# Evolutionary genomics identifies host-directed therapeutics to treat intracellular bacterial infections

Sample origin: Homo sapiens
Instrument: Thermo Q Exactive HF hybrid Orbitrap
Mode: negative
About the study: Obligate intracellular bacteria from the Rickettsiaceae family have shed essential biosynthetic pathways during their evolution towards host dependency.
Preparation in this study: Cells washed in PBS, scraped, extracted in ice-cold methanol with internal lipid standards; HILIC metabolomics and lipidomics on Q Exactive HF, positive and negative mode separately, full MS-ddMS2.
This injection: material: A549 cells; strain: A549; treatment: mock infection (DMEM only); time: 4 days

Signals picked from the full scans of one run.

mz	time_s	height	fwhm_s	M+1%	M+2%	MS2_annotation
793.5041	241	2.2e7	4	49	-
869.5353	241	2.7e6	4	56	20	PG 44:10, C50H79O10P [M-H]-
520.3774	243	1.9e6	4	37	-
719.4881	243	1.0e7	6	44	12	PG 32:1, C38H73O10P [M-H]-
387.3269	243	4.1e6	3	28	-
1354.7848	243	6.0e6	4	79	31
819.5197	245	1.2e8	4	51	14	PG 40:7, C46H77O10P [M-H]-
1151.7067	246	1.3e7	4	63	27
311.2956	247	7.0e6	4	23	2
745.5043	248	3.9e7	7	47	13	PG 34:2, C40H75O10P [M-H]-
502.3940	248	1.8e6	4	43	-
845.5356	250	1.6e7	4	54	16	PG 42:8, C48H79O10P [M-H]-
337.3115	250	7.5e6	7	-	-
869.5358	251	2.9e6	4	61	19
834.5884	251	2.2e6	4	50	16
831.5051	251	9.8e6	4	48	14	PI 34:3, C43H77O13P [M-H]-
580.2158	252	4.2e6	3	24	5
881.5206	252	4.8e6	7	51	-	PI 38:6, C47H79O13P [M-H]-
760.5125	252	2.7e6	21	44	13	PC 30:2, C38H72NO8P [M+CH3COO]-
338.3148	253	1.9e6	6	-	-
795.5199	255	9.0e6	10	51	-	PG 38:5, C44H77O10P [M-H]-
771.5196	256	4.0e7	6	49	13
807.5043	256	9.7e6	4	53	12	PI 32:1, C41H77O13P [M-H]-
907.5362	256	5.8e6	4	47	18	PI 40:7, C49H81O13P [M-H]-
774.2778	256	2.9e6	4	33	12
363.3270	257	6.3e6	4	24	4
857.5199	259	4.0e7	4	52	15
833.5202	259	4.3e7	9	47	14	PI 34:2, C43H79O13P [M-H]-
782.4989	261	2.7e6	4	49	17	PS 36:4, C42H74NO10P [M-H]-
449.3126	262	3.3e6	48	33	-
492.3623	262	2.2e6	60	-	-
883.5358	263	7.5e7	5	53	17	PI 38:5, C47H81O13P [M-H]-
732.4834	263	2.3e7	5	43	11	PS 32:1, C38H72NO10P [M-H]-
463.3284	263	5.1e6	53	-	-
821.5355	263	1.9e7	5	53	-	PG 40:6, C46H79O10P [M-H]-
719.4887	264	3.1e6	5	42	-	PG 32:1, C38H73O10P [M-H]-
733.5512	265	2.4e7	4	46	11
797.5352	265	2.0e7	5	51	15	PG 38:4, C44H79O10P [M-H]-
719.5357	265	1.6e7	4	44	12	SM 32:1;O2, C37H75N2O6P [M+HCOO]-
564.4038	265	2.5e6	4	31	-	LPE 24:0, C29H60NO7P [M-H]-
808.5148	266	4.0e6	7	41	14	PS 38:5, C44H76NO10P [M-H]-
845.5198	266	3.6e6	4	46	-	PI 35:3, C44H79O13P [M-H]-
758.4989	267	2.1e7	9	44	-	PS 34:2, C40H74NO10P [M-H]-
754.2970	267	5.2e6	8	36	7
745.5043	267	7.4e6	7	53	-
721.5038	267	3.8e6	4	-	-
809.5347	269	2.6e6	4	52	-	PG 39:5, C45H79O10P [M-H]-
871.5357	270	5.9e6	4	49	16	PI 37:4, C46H81O13P [M-H]-
786.5315	270	2.6e6	17	45	16	PC 32:3, C40H74NO8P [M+CH3COO]-
736.5149	270	1.6e7	4	42	11	PC 28:0, C36H72NO8P [M+CH3COO]-
722.4993	270	1.1e7	4	40	11	PC 28:0, C36H72NO8P [M+HCOO]-
784.5146	270	4.1e6	19	-	-	PS 36:3, C42H76NO10P [M-H]-
823.5506	270	5.9e6	6	53	16	PG 40:5, C46H81O10P [M-H]-
759.5665	271	2.2e7	4	49	12
745.5517	271	1.4e7	4	47	13	SM 34:2;O2, C39H77N2O6P [M+HCOO]-
847.5508	271	9.3e6	5	53	17	PG 42:7, C48H81O10P [M-H]-
747.5198	271	3.6e7	4	-	-	PG 34:1, C40H77O10P [M-H]-
785.5183	272	1.9e6	19	-	-
833.5202	273	1.3e7	4	49	14	PI 34:2, C43H79O13P [M-H]-
754.2971	274	4.5e6	4	32	6
909.5516	274	3.3e6	7	51	-	PI 40:6, C49H83O13P [M-H]-
843.5406	274	2.4e6	4	59	21
773.5349	276	9.5e7	6	48	14	PG 36:2, C42H79O10P [M-H]-
748.5167	276	2.2e7	13	-	-	PC 30:1, C38H74NO8P [M+HCOO]-
764.5366	276	4.0e6	9	-	-
750.5210	276	2.5e6	9	-	-
869.5563	278	4.0e6	4	54	12
740.5478	278	1.1e7	3	44	15
812.5487	279	3.7e6	4	40	12
811.5523	279	3.0e6	4	-	-
810.5301	279	2.0e6	8	-	-
718.5042	280	2.0e6	4	40	19
762.5303	281	3.3e7	9	44	-
749.5181	281	9.6e6	9	-	-
799.5507	281	2.4e7	6	50	15	PG 38:3, C44H81O10P [M-H]-
859.5356	282	9.9e7	4	52	14	PI 36:3, C45H81O13P [M-H]-
909.5512	282	8.8e6	4	57	-	PI 40:6, C49H83O13P [M-H]-
747.5671	283	8.2e6	3	43	12
733.5514	283	5.5e6	4	38	12	SM 33:1;O2, C38H77N2O6P [M+HCOO]-
754.2971	283	2.9e6	3	30	-
824.5516	283	2.8e6	7	-	-
838.5625	283	2.1e6	9	52	14	PC 36:5, C44H78NO8P [M+CH3COO]-
834.5307	285	4.7e6	4	-	-
802.3085	285	2.0e6	4	41	14
776.5369	285	3.6e6	5	-	-
788.5460	286	3.8e7	5	47	14	PC 32:2, C40H76NO8P [M+CH3COO]-
835.5357	286	2.9e7	4	48	13
771.5302	286	3.6e6	5	-	-
608.2469	287	9.2e6	4	31	5
339.3267	289	5.5e6	4	23	-
861.5513	290	4.2e7	8	49	16	PI 36:2, C45H83O13P [M-H]-
885.5515	290	2.1e8	5	53	16	PI 38:4, C47H83O13P [M-H]-
221.3884	290	1.9e6	5	-	-
365.3424	291	1.6e7	4	27	3
736.4935	293	4.5e6	4	44	15	PE 36:5, C41H72NO8P [M-H]-
747.5197	293	3.2e7	5	43	-
810.5306	293	1.4e7	5	49	-
911.5673	293	6.1e6	8	53	18	PI 40:5, C49H85O13P [M-H]-
1496.0437	294	2.9e6	4	90	43
749.5254	294	3.9e6	4	23	-
825.5666	294	2.8e6	6	-	-
686.4777	295	4.5e6	4	42	10
760.5147	295	4.7e7	6	47	-	PS 34:1, C40H76NO10P [M-H]-
391.3584	296	6.0e6	4	26	3
824.5461	297	2.2e6	5	-	-	C45H79NO10P-
845.5565	298	2.5e6	4	49	-
873.5514	298	3.0e7	4	53	15	PI 37:3, C46H83O13P [M-H]-
773.5348	300	4.5e6	6	-	-
871.5720	301	3.6e6	5	61	-	C47H84O12P-
747.5674	303	6.2e7	5	44	12
1464.1521	303	4.2e6	4	94	42
761.5825	303	1.0e8	4	46	13
687.5425	303	5.6e6	4	41	11
744.5677	304	8.8e6	4	45	12
1450.1334	304	2.4e6	4	92	47
505.3754	306	1.5e7	3	39	9
491.3594	306	7.0e6	3	31	7
911.5668	307	7.4e7	3	53	-	PI 40:5, C49H85O13P [M-H]-
764.5459	307	2.8e7	4	40	-	PC 30:0, C38H76NO8P [M+CH3COO]-
750.5312	307	1.8e7	4	47	10	PC 30:0, C38H76NO8P [M+HCOO]-
775.5506	307	3.8e7	2	-	-	PG 36:1, C42H81O10P [M-H]-
773.5352	307	1.2e7	3	-	-
799.5508	307	3.7e6	5	-	-
822.5609	307	3.5e6	5	-	-
937.5828	307	3.0e6	4	-	-
861.5514	308	9.2e8	3	52	16	PI 36:2, C45H83O13P [M-H]-
801.5668	308	1.5e8	5	51	-	PG 38:2, C44H83O10P [M-H]-
221.8994	308	1.2e7	4	-	-
849.5487	308	3.7e6	3	-	-
301.7898	308	1.2e7	5	-	-
887.5670	308	1.7e9	4	52	16	PI 38:3, C47H85O13P [M-H]-
885.5503	308	1.5e7	4	51	-
222.1431	308	8.7e6	4	-	-
222.1501	308	5.5e6	4	-	-
888.0810	308	4.4e6	3	-	-
766.5515	308	3.5e6	6	-	-
794.5352	308	3.3e6	5	77	-
715.4946	308	2.2e6	4	-	-
834.5295	308	1.9e6	4	-	-
774.5303	309	8.5e7	4	40	-	PS 35:1, C41H78NO10P [M-H]-
836.5457	309	4.3e7	3	45	-	PS 40:5, C46H80NO10P [M-H]-
899.5666	309	3.0e7	4	62	32	PI 39:4, C48H85O13P [M-H]-
803.5732	309	2.1e7	5	-	-
221.8924	309	1.7e7	4	18	-
311.1687	309	6.7e6	4	-	-	C17H27O3S-
821.5559	309	6.6e6	4	-	-
744.5222	309	2.5e6	5	-	-
888.1008	309	2.4e6	4	-	-
895.0196	309	2.2e6	2	-	-
309.1739	309	2.0e6	5	-	-
871.5722	309	4.8e7	3	49	14
325.1842	309	7.1e6	4	-	-
265.1479	309	5.4e6	5	-	-
700.4945	309	4.6e6	3	-	-
297.1529	309	2.9e6	3	-	-
859.5320	309	2.7e6	4	-	-
228.3969	309	2.5e6	3	-	-
228.4028	309	1.8e6	2	-	-
812.5461	310	2.7e8	3	48	15
913.5825	310	2.1e8	3	54	18	PI 40:4, C49H87O13P [M-H]-
786.5303	310	1.5e8	3	48	15	PS 36:2, C42H78NO10P [M-H]-
760.5146	310	1.2e8	4	46	13	PS 34:1, C40H76NO10P [M-H]-
746.5353	310	3.7e7	3	45	11
875.5670	310	3.6e7	4	64	20	PI 37:2, C46H85O13P [M-H]-
810.5303	310	2.7e7	3	41	-
847.5720	310	2.7e7	4	53	15
800.5466	310	2.6e7	3	-	-	PS 37:2, C43H80NO10P [M-H]-
720.4984	310	1.7e7	3	48	15
712.4934	310	1.6e7	3	46	-	PE 34:3, C39H72NO8P [M-H]-
301.7948	310	9.7e6	3	-	-
659.5146	310	8.1e6	3	48	-
673.4817	310	7.7e6	3	59	-
738.5100	310	7.1e6	3	59	-	PE 36:4, C41H74NO8P [M-H]-
840.5784	310	6.3e6	3	43	-
339.1998	310	4.0e6	4	-	-
784.5137	310	3.5e6	4	-	-
859.5738	310	3.5e6	4	-	-
798.5305	310	3.3e6	4	-	-
925.5838	310	3.0e6	4	-	-
758.4989	310	2.8e6	2	-	-
377.2729	310	2.4e6	5	-	-
838.5589	310	1.8e7	3	47	-
826.5623	310	1.3e7	3	-	-
824.5452	310	1.1e7	4	-	-
825.5585	310	7.0e6	5	-	-
759.5188	310	5.2e6	3	-	-	C41H76O10P-
804.5764	310	5.2e6	5	-	-
850.5592	310	4.4e6	6	-	-
885.5915	310	3.8e6	2	57	-
827.5833	311	1.9e7	2	56	20	PG 40:3, C46H85O10P [M-H]-
702.5451	311	5.0e6	3	-	-
772.5503	311	2.9e6	2	-	-
492.3626	311	2.0e6	3	-	-
1522.1061	313	3.2e6	4	106	-
1508.0906	313	2.1e6	3	93	42
774.5533	313	3.4e6	3	41	-
887.5673	314	5.7e8	6	53	17	PI 38:3, C47H85O13P [M-H]-
221.8994	314	4.0e6	5	15	-
222.1502	314	2.0e6	5	-	-
221.8925	315	5.5e6	6	16	-
222.1432	315	2.8e6	5	-	-
554.4796	316	2.5e6	4	49	-
568.4950	316	4.5e6	4	41	10
762.5086	316	2.6e6	4	-	-
840.5771	317	7.9e6	4	52	21
827.5666	317	2.7e6	2	-	-
763.5981	317	6.8e6	4	50	-
799.5619	317	4.9e6	10	41	-
749.5827	317	4.1e6	4	42	-	SM 34:0;O2, C39H81N2O6P [M+HCOO]-
720.4986	318	2.0e7	4	45	13
875.5671	318	4.6e6	4	57	-	PI 37:2, C46H85O13P [M-H]-
1548.1228	318	2.7e6	6	89	49
812.5462	319	3.5e7	4	49	16
838.5615	319	1.1e7	4	52	-
786.5304	319	9.4e6	4	41	86	PS 36:2, C42H78NO10P [M-H]-
716.5244	319	2.6e6	4	-	-
827.5798	319	2.2e6	3	-	-
1508.0908	319	2.1e6	3	89	-
810.5305	319	1.9e6	4	45	-
790.5618	319	1.0e8	5	47	12
776.5461	319	6.0e7	5	48	14
760.5150	319	9.2e6	4	42	22	PS 34:1, C40H76NO10P [M-H]-
1522.1052	319	3.6e6	4	85	53
852.5777	319	2.3e6	7	55	-	C46H82NO8P [M+HCOO]-
746.5119	320	7.0e6	3	49	16
866.5935	321	3.4e6	7	-	-	PC 38:5, C46H82NO8P [M+CH3COO]-
758.5799	321	3.3e6	4	48	14
863.5670	321	3.2e7	6	51	16	PI 36:1, C45H85O13P [M-H]-
827.5639	321	2.2e6	2	-	-
594.5111	321	6.1e6	4	39	8	C36H68NO5-
580.4953	321	3.7e6	4	42	8
597.4857	322	1.9e6	4	-	-
688.4933	323	1.4e7	5	44	11
800.5638	323	1.9e6	4	-	-
816.5776	323	5.3e7	10	50	13	PC 34:2, C42H80NO8P [M+CH3COO]-
802.5618	323	3.3e7	11	51	-	PC 34:2, C42H80NO8P [M+HCOO]-
788.5462	324	1.5e8	5	48	-
901.5829	324	2.0e7	5	53	17	PI 39:3, C48H87O13P [M-H]-
1546.1059	324	2.0e6	4	90	-
748.5521	325	2.4e6	4	38	-
738.5094	326	2.0e7	5	46	13	PE 36:4, C41H74NO8P [M-H]-
636.2783	326	1.2e7	4	30	6
842.5931	327	1.2e7	16	57	16
828.5772	327	7.9e6	14	54	-
778.5612	327	1.8e6	5	43	11
889.5827	328	2.8e7	6	52	16	PI 38:2, C47H87O13P [M-H]-
850.5982	328	1.9e6	4	53	-
775.5497	329	1.4e7	6	58	-	PG 36:1, C42H81O10P [M-H]-
764.5248	330	3.6e7	5	47	13	PE 38:5, C43H76NO8P [M-H]-
750.5666	331	7.6e6	4	42	12	C38H78NO7P [M+CH3COO]-
736.5514	331	5.1e6	4	48	13
594.5111	331	2.7e6	5	36	10
811.6213	331	2.7e6	4	42	12
863.5664	332	3.6e6	5	62	-	PI 36:1, C45H85O13P [M-H]-
810.5673	332	2.3e6	4	50	-	C44H80NO7P [M+HCOO]-
746.5146	333	5.3e7	4	48	13
804.5764	333	7.9e6	5	46	14
824.5828	333	3.5e6	4	67	-
714.5093	333	2.3e7	11	42	12	PE 34:2, C39H74NO8P [M-H]-
696.4986	334	1.9e7	4	46	11
367.3581	335	1.3e7	4	23	4
393.3741	335	1.1e7	5	28	4
772.5299	336	9.7e6	5	52	-	C45H76NO7P [M-H]-
568.4953	336	2.0e6	4	37	11
774.5678	337	8.1e6	5	47	-
760.5500	337	5.2e6	5	48	-
582.5111	337	2.9e6	4	37	11
814.5611	337	9.9e6	10	53	-	PS 38:2, C44H82NO10P [M-H]-
830.5924	337	3.9e6	9	47	13	PC 35:2, C43H82NO8P [M+CH3COO]-
826.5987	339	1.0e7	4	52	6	C46H85NO9P-
812.5829	339	6.5e6	4	54	-	C44H82NO7P [M+HCOO]-
854.5915	339	2.2e6	7	-	-	PC 38:4, C46H84NO8P [M+HCOO]-
800.5827	339	2.6e6	6	45	-	C42H80NO7P [M+CH3COO]-
786.5675	339	1.8e6	5	-	-	C42H80NO7P [M+HCOO]-
852.6139	341	5.1e6	5	61	-	C46H84NO7P [M+CH3COO]-
838.5983	341	3.0e6	5	62	-
776.5823	342	3.5e7	5	46	12	C40H80NO7P [M+CH3COO]-
762.5668	342	2.2e7	5	46	13
759.5672	342	3.1e6	5	37	13
915.5986	343	3.1e7	4	53	18	PI 40:3, C49H89O13P [M-H]-
1440.0812	343	3.3e6	3	89	44
1446.0336	344	5.7e6	4	94	44
722.5145	344	2.3e8	4	46	12	C41H73NO7P-
789.6184	344	1.9e6	4	53	12
802.5982	345	9.4e6	10	49	11
840.5771	346	7.7e6	7	51	-
788.5831	346	5.7e6	6	43	9
752.5238	346	3.1e6	5	40	-	PE 37:4, C42H76NO8P [M-H]-
1456.0753	346	2.2e6	3	94	49
792.5777	347	3.5e7	4	47	14
778.5621	347	2.2e7	4	48	13
868.6088	347	3.6e6	7	57	-	PC 38:4, C46H84NO8P [M+CH3COO]-
516.4061	348	4.3e6	4	40	7
775.5666	348	3.9e6	5	-	-
774.5694	348	3.7e6	5	-	-
854.5921	348	2.3e6	8	57	-	C46H84NO8P [M+HCOO]-
533.4220	348	1.9e6	4	34	-
473.4002	348	5.8e7	4	35	6
519.4058	348	9.2e6	4	34	7
748.5299	350	8.9e7	8	50	-	C43H76NO7P [M-H]-
672.4986	350	2.5e7	4	43	16
702.5079	351	3.0e6	3	53	-	PE 33:1, C38H74NO8P [M-H]-
818.5934	352	1.8e8	6	48	13
804.5778	352	9.9e7	6	-	-
724.5296	352	6.9e7	4	44	11	C41H76NO7P [M-H]-
801.5784	352	1.3e7	6	-	-
1578.1685	352	7.5e6	4	96	51
1564.1536	352	4.4e6	5	98	51
778.5389	352	3.2e6	4	56	20	PE 39:5, C44H78NO8P [M-H]-
807.5878	352	2.8e6	5	16	-
714.5090	352	2.3e6	4	39	14	PE 34:2, C39H74NO8P [M-H]-
915.5978	352	2.1e6	4	57	16	PI 40:3, C49H89O13P [M-H]-
744.5570	352	3.2e6	6	44	-
803.5851	352	2.0e6	4	-	-
698.5142	353	1.2e8	4	45	11	C39H74NO7P [M-H]-
805.5810	353	4.7e7	6	27	-
750.5427	353	2.6e7	5	47	11
728.5247	353	8.2e6	5	39	12	PE 35:2, C40H76NO8P [M-H]-
760.5305	353	6.6e6	4	43	13
740.5251	353	5.0e7	4	46	11	PE 36:3, C41H76NO8P [M-H]-
710.5142	353	3.5e7	3	46	12
790.5409	353	3.5e7	4	51	15	C45H78NO8P [M-H]-
802.5838	353	5.6e6	6	-	-
301.7942	354	3.3e6	3	-	-
1590.1699	355	2.0e6	4	96	46
736.5302	356	7.4e6	6	45	14
844.6088	356	7.3e7	7	52	15	PC 36:2, C44H84NO8P [M+CH3COO]-
830.5935	356	4.3e7	6	53	16	PC 36:2, C44H84NO8P [M+HCOO]-
827.5944	356	7.0e6	6	-	-
868.6090	356	3.6e6	4	58	-	PC 38:4, C46H84NO8P [M+CH3COO]-
828.6084	357	3.6e6	8	-	-
710.3158	357	1.8e6	5	30	-
596.5268	358	6.8e7	5	39	9	C36H70NO5-
582.5111	358	4.0e7	5	38	9	C35H68NO5-
579.5115	358	1.8e7	5	36	8
536.5053	358	1.1e7	5	41	8
690.5089	358	4.8e6	5	40	11	PE 32:0, C37H74NO8P [M-H]-
802.6000	358	2.4e6	4	49	-
774.5446	359	5.2e6	9	48	-	C45H78NO7P [M-H]-
599.5013	359	2.7e6	6	40	14
826.5986	362	2.4e6	4	-	-
716.5250	362	8.1e7	5	44	11
870.6246	362	5.6e6	6	56	17	PC 38:3, C46H86NO8P [M+CH3COO]-
816.5771	362	4.4e6	5	50	-	PS 38:1, C44H84NO10P [M-H]-
686.5137	362	2.0e6	5	42	13	C38H74NO7P [M-H]-
856.6079	363	3.9e6	6	52	-	PC 38:3, C46H86NO8P [M+HCOO]-
563.3420	364	2.6e6	4	47	16
1484.0698	365	2.5e6	4	88	57
842.5927	365	4.9e6	12	-	-	PS 40:2, C46H86NO10P [M-H]-
766.5406	365	1.9e8	5	48	-
776.5830	365	5.1e6	5	54	-	C40H80NO7P [M+CH3COO]-
762.5695	365	3.6e6	5	43	-
1534.0851	366	4.6e6	4	100	52
1510.0857	366	3.1e6	4	89	49
742.5408	367	6.5e7	7	46	12
768.5466	367	2.4e7	5	19	3
664.3099	368	1.8e7	4	34	8
828.6144	369	5.9e6	10	52	-	C44H84NO7P [M+CH3COO]-
621.4745	369	4.1e6	4	43	-
792.5559	369	3.9e6	8	49	13	PE 40:5, C45H80NO8P [M-H]-
814.5984	369	3.8e6	10	55	-	C44H84NO7P [M+HCOO]-
607.4587	369	3.2e6	4	39	-
802.5984	370	1.5e7	5	50	-
788.5827	370	9.4e6	5	45	-
578.5274	370	2.3e6	5	-	-
595.5428	370	6.8e6	6	42	9
854.6294	370	3.0e6	6	47	-
843.5962	370	2.8e6	11	-	-
840.6141	370	1.9e6	6	53	-
581.5269	371	5.9e6	6	41	8
778.5981	372	2.4e7	5	49	13	C40H82NO7P [M+CH3COO]-
774.5456	372	2.1e7	5	-	-
764.5826	372	1.5e7	5	47	11
598.5423	372	5.8e6	5	44	8
584.5266	372	3.8e6	5	42	12
852.6140	372	2.1e6	5	61	-
761.5829	372	2.0e6	4	42	13
775.5489	373	1.1e7	5	-	-
724.5301	373	9.7e7	5	47	12
1470.1296	375	2.1e6	4	84	46
804.6140	376	4.5e7	6	49	13
754.5399	376	3.1e6	5	47	-	PE 37:3, C42H78NO8P [M-H]-
790.5983	377	2.8e7	6	50	13
605.4797	377	2.1e6	4	-	-
787.5986	377	3.9e6	6	47	-
854.6298	380	3.1e6	5	57	-	C46H86NO7P [M+CH3COO]-
840.6144	380	2.0e6	5	58	-
1466.9112	380	2.0e6	5	87	42
830.6299	380	1.3e7	7	51	13	C44H86NO7P [M+CH3COO]-
816.6143	380	8.5e6	7	48	13
792.5567	382	3.6e6	4	55	-
1263.8311	382	2.7e6	5	71	38
804.2944	382	1.8e6	4	35	-
818.3102	382	5.5e6	4	34	7
700.5300	383	1.1e8	6	44	11	C39H75NO7P-
730.5406	383	5.0e6	6	44	14	PE 35:1, C40H78NO8P [M-H]-
1452.0806	383	2.7e6	4	90	44
395.3894	384	1.2e7	5	31	5
750.5456	385	1.1e8	5	48	13	C43H78NO7P [M-H]-
768.5561	385	9.5e6	8	54	14	PE 38:3, C43H80NO8P [M-H]-
